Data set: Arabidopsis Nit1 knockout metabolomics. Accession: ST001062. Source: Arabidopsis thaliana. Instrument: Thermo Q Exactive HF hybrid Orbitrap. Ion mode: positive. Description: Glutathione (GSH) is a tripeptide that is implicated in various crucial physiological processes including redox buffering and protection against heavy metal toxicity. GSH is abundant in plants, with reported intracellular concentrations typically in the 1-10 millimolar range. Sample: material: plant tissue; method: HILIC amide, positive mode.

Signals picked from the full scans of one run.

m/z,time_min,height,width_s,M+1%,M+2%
404.228,4.35,2.6e6,9,22,-
756.554,4.35,2.5e6,4,46,-
395.132,4.35,2.3e6,5,-,-
161.060,4.35,1.9e6,6,14,8
778.539,4.35,1.5e6,4,47,-
211.097,4.35,1.5e6,6,11,-
318.155,4.36,3.0e6,9,15,-
130.159,4.36,2.5e6,5,-,-
89.060,4.36,1.3e6,8,-,-
131.049,4.38,3.0e6,2,-,-
289.069,4.39,2.9e6,7,12,7
327.048,4.39,2.6e6,8,13,7
311.074,4.39,2.1e6,7,13,-
273.095,4.39,1.3e6,7,14,-
409.184,4.39,1.0e6,5,-,-
540.245,4.42,4.0e6,8,31,7
130.159,4.42,2.5e6,3,-,-
118.065,4.42,2.2e6,6,-,-
219.102,4.42,1.5e6,9,-,-
92.037,4.44,9.2e5,6,-,-
561.174,4.44,8.9e5,7,36,-
122.097,4.46,8.9e5,76,-,-
137.065,4.47,4.8e6,2,3,-
291.236,4.47,3.0e6,9,17,-
137.059,4.47,1.6e6,8,-,-
146.064,4.48,6.0e6,3,-,-
118.065,4.48,1.9e6,3,-,-
257.113,4.48,1.2e6,7,16,-
111.055,4.48,1.2e6,13,-,-
365.194,4.48,9.5e5,6,-,-
116.071,4.48,9.5e5,3,-,-
137.065,4.49,3.9e6,3,-,-
88.076,4.49,3.8e6,3,-,-
144.066,4.50,4.5e6,2,6,-
74.097,4.50,2.9e6,2,5,-
538.229,4.50,2.5e6,6,30,-
286.129,4.50,1.4e6,10,-,-
559.158,4.50,1.1e6,5,29,-
126.055,4.51,1.8e6,5,8,-
200.032,4.51,9.5e5,5,-,-
144.066,4.52,3.8e6,3,7,-
146.064,4.54,5.8e6,3,-,-
130.159,4.55,3.4e6,13,-,-
166.073,4.57,2.2e6,7,-,-
96.045,4.59,8.9e5,6,-,-
386.158,4.60,3.0e6,6,21,5
146.064,4.61,5.8e6,4,-,-
399.153,4.61,5.6e6,5,-,-
317.064,4.61,4.0e6,7,12,6
383.179,4.61,3.6e6,6,17,4
370.184,4.61,2.0e6,6,20,-
92.037,4.61,1.2e6,7,-,-
150.078,4.61,1.1e6,7,-,-
221.121,4.61,1.0e6,5,12,5
279.108,4.61,9.6e5,8,12,-
371.327,4.61,9.5e5,4,24,-
124.039,4.61,9.4e5,2,-,-
296.134,4.62,4.4e6,8,12,-
305.100,4.62,4.3e6,8,-,-
118.065,4.62,2.1e6,7,-,-
87.081,4.62,9.3e5,6,-,-
210.061,4.65,2.4e6,4,8,-
230.991,4.65,1.9e6,3,-,-
267.144,4.65,4.4e6,6,11,-
284.171,4.65,3.9e6,6,12,-
289.126,4.65,3.6e6,6,-,-
318.301,4.65,2.1e6,6,17,-
233.059,4.65,1.8e6,3,8,-
162.055,4.65,1.5e6,5,-,-
425.121,4.65,1.5e6,5,26,-
87.081,4.65,1.3e6,2,-,-
316.285,4.65,1.1e6,5,19,-
186.149,4.66,7.5e6,7,10,-
298.150,4.66,6.3e6,5,11,-
144.982,4.66,5.9e6,13,-,-
404.192,4.66,3.8e6,4,20,-
199.144,4.66,3.5e6,7,11,-
275.053,4.66,2.7e6,3,11,8
540.245,4.66,2.7e6,8,-,-
319.079,4.66,2.2e6,5,12,7
167.093,4.66,2.1e6,11,-,-
156.113,4.66,2.0e6,47,-,-
259.079,4.66,1.9e6,3,-,-
219.102,4.66,1.5e6,6,11,-
99.044,4.66,1.4e6,2,-,-
147.077,4.66,1.3e6,5,-,-
145.050,4.66,1.2e6,5,-,-
92.037,4.66,1.1e6,3,-,-
320.134,4.66,1.0e6,4,-,-
303.106,4.66,9.5e5,5,-,-
409.147,4.66,9.1e5,3,-,-
254.124,4.67,8.1e6,6,11,-
88.076,4.67,4.0e6,9,-,-
386.109,4.67,1.2e6,6,-,-
237.097,4.67,1.2e6,7,-,-
503.322,4.67,1.0e6,4,38,-
278.124,4.68,9.6e5,8,-,-
118.123,4.69,7.6e6,4,7,-
105.110,4.71,1.6e6,2,-,-
114.066,4.71,1.2e6,5,-,-
